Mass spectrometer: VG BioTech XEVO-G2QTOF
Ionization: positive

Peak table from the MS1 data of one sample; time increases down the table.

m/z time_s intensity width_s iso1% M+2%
102.032 599 1.4e2 4 - -
255.238 599 1.3e2 5 - -
282.909 599 1.2e2 4 - -
284.909 599 1.8e2 3 - -
163.035 599 1.6e2 1 - -
91.007 599 1.3e2 1 - -
171.146 600 1.4e2 4 - -
130.047 600 1.2e2 3 - -
182.961 600 2.3e2 5 - -
190.959 600 2.0e2 2 - -
186.986 600 1.7e2 4 - -
110.521 600 1.4e2 3 - -
153.128 600 1.2e2 3 - -
283.264 600 2.0e2 4 - -
91.503 600 2.4e2 7 - -
283.259 600 1.8e2 5 - -
188.956 600 1.5e2 2 - -
143.957 600 1.2e2 5 - -
163.039 602 1.6e2 3 - -
91.500 602 2.1e2 6 - -
156.989 603 1.5e2 3 - -
94.045 603 1.3e2 5 - -
281.244 603 1.4e2 1 - -
190.953 603 1.2e2 2 - -
317.113 603 2.0e2 2 - -
142.123 603 1.5e2 2 - -
101.072 603 1.4e2 2 - -
130.050 604 1.9e2 1 - -
141.985 604 1.8e2 2 - -
142.125 604 2.0e2 2 - -
153.959 604 1.2e2 2 - -
156.987 604 1.2e2 2 - -
283.264 605 3.0e2 2 - -
163.038 605 2.9e2 2 - -
195.994 605 2.0e2 4 - -
141.959 605 1.2e2 1 - -
109.024 605 1.1e2 2 - -
141.981 605 1.9e2 1 - -
223.062 605 1.1e2 1 - -
89.508 605 2.2e2 5 - -
149.932 605 1.4e2 2 - -
281.247 605 1.1e2 1 - -
223.995 605 1.8e2 2 - -
132.532 605 1.7e2 2 - -
190.958 605 1.3e2 2 - -
251.187 606 1.2e2 2 - -
205.087 606 2.2e2 3 - -
255.232 606 1.7e2 1 - -
142.120 606 1.6e2 2 - -
130.048 606 1.4e2 3 - -
279.226 606 1.1e2 3 - -
286.909 606 1.3e2 1 - -
154.989 606 1.6e2 1 - -
91.499 606 1.2e2 1 - -
282.912 607 1.5e2 1 - -
153.127 607 1.3e2 2 - -
151.034 607 1.2e2 6 - -
281.251 607 1.1e2 2 - -
190.955 607 1.1e2 1 - -
109.521 607 1.5e2 3 - -
143.956 607 1.1e2 3 - -
154.988 608 1.3e2 4 - -
132.530 608 1.2e2 2 - -
176.092 608 1.1e2 5 - -
91.504 608 2.5e2 2 - -
171.148 608 1.3e2 4 - -
99.511 608 1.3e2 5 - -
165.982 608 1.2e2 9 - -
182.961 609 1.6e2 3 - -
286.914 609 1.2e2 2 - -
130.052 609 1.1e2 2 - -
163.042 609 1.4e2 4 - -
148.057 609 1.3e2 2 - -
141.959 609 1.5e2 2 - -
130.048 609 1.2e2 5 - -
113.017 609 3.4e2 2 - -
182.982 609 2.3e2 4 - -
224.163 610 1.5e2 1 - -
284.265 610 1.5e2 2 - -
130.051 610 2.1e2 4 - -
284.269 610 1.6e2 2 - -
110.521 611 1.6e2 6 - -
149.931 611 1.2e2 2 - -
112.518 612 3.5e2 11 - -
89.507 612 3.3e2 4 - -
255.232 612 1.5e2 4 - -
449.109 612 1.2e2 3 - -
141.984 612 2.0e2 3 - -
142.987 613 1.1e2 3 - -
281.250 613 1.7e2 1 - -
140.995 613 2.6e2 6 - -
94.045 613 1.9e2 3 - -
104.107 613 1.2e2 2 - -
142.126 613 2.1e2 2 - -
182.988 614 2.2e2 2 - -
297.246 614 2.1e2 1 - -
182.964 614 1.8e2 1 - -
223.988 614 3.2e2 9 - -
354.929 614 1.3e2 1 - -
109.022 614 1.2e2 2 - -
130.050 614 1.8e2 3 - -
160.985 614 1.3e2 2 - -
149.986 615 1.5e2 1 - -
188.958 615 2.0e2 6 - -
190.956 615 1.7e2 1 - -
101.074 615 1.6e2 2 - -
156.988 615 1.1e2 2 - -
158.961 615 1.7e2 2 - -
188.978 615 1.4e2 1 - -
101.070 615 1.3e2 2 - -
149.929 615 1.7e2 3 - -
99.512 615 1.2e2 2 - -
147.930 615 1.2e2 1 - -
182.960 616 2.2e2 2 - -
147.934 616 1.3e2 2 - -
163.036 616 2.0e2 2 - -
126.971 616 1.1e2 1 - -
132.529 616 1.1e2 3 - -
160.093 617 1.1e2 3 - -
142.121 617 3.2e2 2 - -
112.519 617 3.0e2 5 - -
321.218 617 1.6e2 2 - -
94.046 617 1.2e2 1 - -
149.020 617 1.1e2 1 - -
279.227 618 1.2e2 7 - -
297.240 618 1.1e2 4 - -
91.003 618 1.9e2 1 - -
188.959 618 1.5e2 3 - -
268.082 618 1.5e2 2 - -
143.960 618 1.1e2 3 - -
268.090 618 1.3e2 2 - -
268.077 619 1.3e2 5 - -
178.993 619 1.3e2 2 - -
174.956 619 1.2e2 2 - -
85.074 619 1.6e2 1 - -
148.057 619 1.4e2 2 - -
176.953 619 1.2e2 1 - -
142.124 619 2.4e2 3 - -
282.910 619 1.6e2 1 - -
102.128 619 1.3e2 4 - -
141.956 620 1.6e2 4 - -
147.932 620 1.5e2 2 - -
163.042 620 1.4e2 5 - -
182.955 620 1.1e2 2 - -
182.984 620 2.6e2 5 - -
284.916 620 1.3e2 1 - -
154.990 621 2.6e2 5 - -
158.959 621 1.5e2 5 - -
101.070 621 1.5e2 4 - -
267.268 621 1.4e2 5 - -
141.985 621 2.5e2 2 - -
132.530 621 1.6e2 4 - -
255.236 621 1.5e2 3 - -
178.993 621 1.4e2 2 - -
109.022 621 1.3e2 7 - -
109.523 621 2.0e2 4 - -
195.992 621 1.9e2 5 - -
148.060 621 1.8e2 3 - -
149.929 623 1.2e2 4 - -
176.088 623 1.4e2 5 - -
147.930 623 1.3e2 5 - -
89.506 624 3.0e2 4 - -
178.990 624 1.6e2 2 - -
282.915 624 1.5e2 1 - -
91.502 624 1.1e2 3 - -
94.045 624 1.5e2 3 - -
174.953 624 1.3e2 2 - -
158.961 625 1.2e2 3 - -
195.995 625 1.9e2 3 - -
140.996 625 1.8e2 5 - -
381.082 625 1.2e2 3 - -
182.958 625 1.6e2 1 - -
160.983 625 1.3e2 1 - -
228.239 625 1.2e2 2 - -
241.877 625 1.1e2 2 - -
168.000 626 1.9e2 1 - -
85.077 626 1.5e2 2 - -
255.234 626 1.7e2 2 - -
141.957 626 1.3e2 2 - -
148.061 626 2.2e2 1 - -
163.041 626 2.0e2 2 - -
140.992 626 1.7e2 2 - -
173.128 626 1.3e2 1 - -
281.245 627 2.0e2 3 - -
165.985 627 1.1e2 2 - -
131.534 627 3.4e2 2 - -
147.934 627 1.4e2 2 - -
171.145 627 1.3e2 3 - -
154.991 627 2.0e2 1 - -
283.271 627 2.8e2 3 - -
255.210 627 3.1e2 1 - -
156.989 627 1.8e2 4 - -
153.128 627 1.2e2 2 - -
154.987 628 2.2e2 1 - -
147.076 628 1.1e2 1 - -
158.961 628 1.5e2 1 - -
149.023 628 1.3e2 7 - -
449.107 628 1.1e2 2 - -
141.980 628 2.3e2 3 - -
130.050 628 2.2e2 3 - -
110.519 628 2.0e2 3 - -
195.993 629 1.9e2 3 - -
173.130 629 1.6e2 2 - -
167.998 629 1.5e2 3 - -
284.904 629 1.8e2 2 - -
132.532 629 1.3e2 1 - -
99.513 629 1.3e2 2 - -
255.235 629 1.1e2 1 - -
156.993 629 1.5e2 2 - -
328.331 629 1.1e2 2 - -
188.958 629 1.1e2 3 - -
141.984 629 1.7e2 7 - -
301.217 630 1.4e2 4 - -
109.022 630 1.2e2 6 - -
112.521 630 2.8e2 2 - -
147.931 630 1.3e2 3 - -
190.956 630 1.5e2 4 - -
196.001 630 1.2e2 4 - -
182.960 630 3.2e2 7 - -
111.518 631 3.3e2 2 - -
283.256 631 2.5e2 3 - -
173.135 631 1.9e2 2 - -
113.021 631 1.7e2 1 - -
89.510 631 1.7e2 3 - -
281.251 631 1.7e2 1 - -
163.040 631 2.5e2 3 - -
101.070 631 2.3e2 4 - -
267.271 631 1.7e2 4 - -
158.957 631 1.1e2 1 - -
195.992 631 2.0e2 3 - -
188.981 631 1.3e2 3 - -
154.990 632 2.1e2 7 - -
141.979 632 1.4e2 3 - -
182.956 632 1.2e2 3 - -
112.520 633 2.6e2 2 - -
141.960 633 1.9e2 2 - -
156.988 633 1.4e2 4 - -
163.032 633 1.3e2 3 - -
102.032 633 1.2e2 2 - -
132.530 633 1.1e2 5 - -
182.981 633 2.0e2 7 - -
178.993 633 1.3e2 5 - -
182.990 633 2.0e2 4 - -
171.149 633 1.5e2 3 - -
284.912 634 1.9e2 5 - -
195.996 634 1.1e2 2 - -
126.972 634 1.1e2 2 - -
156.992 634 1.3e2 4 - -
224.989 634 1.2e2 7 - -
140.997 634 1.7e2 2 - -
131.532 634 2.4e2 5 - -
186.955 634 1.1e2 2 - -
90.495 635 1.1e2 3 - -
163.041 635 2.3e2 1 - -
160.985 635 1.4e2 2 - -
158.963 635 1.4e2 3 - -
178.988 636 1.3e2 2 - -
267.262 636 2.6e2 2 - -
182.959 636 1.7e2 1 - -
153.129 636 1.4e2 1 - -
154.986 636 1.1e2 2 - -
140.994 636 2.1e2 1 - -
149.930 636 1.2e2 3 - -
188.962 636 1.5e2 6 - -
112.519 637 3.5e2 4 - -
188.957 637 1.8e2 6 - -
282.912 637 1.7e2 3 - -
109.022 638 1.7e2 2 - -
149.933 638 1.1e2 2 - -
284.266 638 1.3e2 2 - -
284.914 638 2.5e2 2 - -
255.235 638 1.7e2 3 - -
156.994 638 2.6e2 1 - -
153.135 638 1.2e2 2 - -
223.989 639 3.4e2 3 - -
101.072 639 1.9e2 2 - -
267.269 639 3.0e2 3 - -
110.521 639 2.6e2 8 - -
148.060 639 1.4e2 1 - -
141.956 639 1.4e2 2 - -
85.076 639 1.4e2 2 - -
141.982 640 2.2e2 7 - -
156.991 640 1.8e2 1 - -
182.979 640 1.2e2 2 - -
188.953 640 1.1e2 1 - -
286.906 640 1.8e2 2 - -
182.958 640 1.8e2 3 - -
284.904 640 1.7e2 1 - -
182.960 641 2.3e2 3 - -
128.107 641 1.2e2 5 - -
267.262 641 1.2e2 2 - -
267.275 641 1.4e2 3 - -
154.990 642 2.2e2 3 - -
109.522 642 2.1e2 4 - -
255.228 642 1.6e2 3 - -
283.252 642 2.6e2 3 - -
141.987 642 2.5e2 3 - -
132.531 642 1.2e2 5 - -
131.535 642 3.2e2 3 - -
165.982 642 1.7e2 6 - -
284.266 642 1.5e2 4 - -
174.953 642 1.2e2 2 - -
143.958 642 1.1e2 6 - -
223.992 644 2.7e2 3 - -
147.928 644 1.6e2 2 - -
158.960 644 1.3e2 6 - -
141.960 644 1.7e2 6 - -
284.909 644 2.9e2 3 - -
89.509 644 1.4e2 4 - -
282.918 644 1.3e2 4 - -
160.985 645 1.5e2 4 - -
281.248 645 1.7e2 4 - -
255.233 645 1.2e2 5 - -
131.533 645 3.4e2 5 - -
156.989 645 2.3e2 4 - -
141.978 645 1.7e2 2 - -
149.932 645 1.4e2 4 - -
255.228 646 1.5e2 1 - -
188.956 646 1.2e2 4 - -
141.982 646 2.5e2 2 - -
223.988 646 3.3e2 2 - -
140.995 646 2.6e2 6 - -
171.149 646 2.6e2 1 - -
148.060 646 2.0e2 1 - -
112.521 646 1.8e2 3 - -
141.954 646 1.1e2 3 - -
104.108 646 1.1e2 3 - -
182.965 646 1.7e2 3 - -
185.985 646 1.2e2 3 - -
114.015 646 1.1e2 2 - -
132.531 646 1.1e2 2 - -
163.039 646 1.2e2 2 - -
174.957 646 1.1e2 3 - -
195.989 646 1.1e2 2 - -
110.517 647 3.5e2 1 - -
190.959 647 1.8e2 3 - -
113.962 647 1.1e2 3 - -
337.285 648 1.3e2 2 - -
113.019 648 2.1e2 1 - -
101.068 648 1.7e2 3 - -
165.985 648 1.6e2 1 - -
223.988 648 2.6e2 3 - -
265.249 648 1.5e2 3 - -
241.885 649 1.6e2 4 - -
224.165 649 1.8e2 2 - -
336.327 650 2.6e2 3 - -
337.271 650 2.0e2 2 - -
255.231 650 2.8e2 4 - -
275.260 650 1.9e2 3 - -
254.916 651 1.6e2 16 - -
282.274 651 1.2e2 2 - -
319.284 651 1.3e2 5 - -
679.440 652 2.6e2 4 - -
284.910 652 1.7e2 7 - -
373.263 654 3.4e2 4 - -
702.531 654 2.5e2 4 - -
614.493 654 2.0e2 6 - -
465.385 654 1.9e2 5 - -
422.359 654 1.6e2 4 - -
186.957 654 1.4e2 16 - -
449.113 654 1.2e2 5 - -
723.485 654 1.1e2 5 - -
113.016 654 1.1e2 8 - -
293.211 654 1.1e2 7 - -
172.956 654 2.5e2 9 - -
213.218 654 1.6e2 6 - -
111.519 655 2.7e2 12 - -
137.133 655 1.4e2 13 - -
269.246 655 1.2e2 4 - -
411.213 655 2.8e2 11 - -
182.962 655 2.6e2 9 - -
153.128 655 2.5e2 6 - -
299.257 655 2.4e2 12 - -
379.206 655 2.2e2 2 - -
459.296 655 2.0e2 14 - -
335.201 655 2.0e2 13 - -
123.116 655 1.9e2 3 - -
170.093 655 1.9e2 2 - -
97.099 655 1.4e2 3 - -
211.132 656 2.0e2 9 - -
321.224 656 1.4e2 2 - -
111.115 656 1.3e2 3 - -
101.061 656 1.1e2 6 - -
570.461 656 2.7e2 5 - -
113.963 656 2.7e2 11 - -
202.125 656 2.6e2 8 - -
89.009 656 2.5e2 15 - -
635.422 656 2.3e2 7 - -
317.210 656 2.0e2 3 - -
181.122 657 3.3e2 8 - -
635.407 657 2.9e2 11 - -
617.420 657 2.5e2 4 - -
382.247 657 2.4e2 4 - -
391.289 657 2.0e2 9 - -
373.253 657 1.9e2 10 - -
151.095 657 1.7e2 10 - -
449.106 657 1.2e2 9 - -
482.410 658 2.7e2 3 - -
158.961 658 2.6e2 15 - -
315.199 658 1.6e2 10 - -
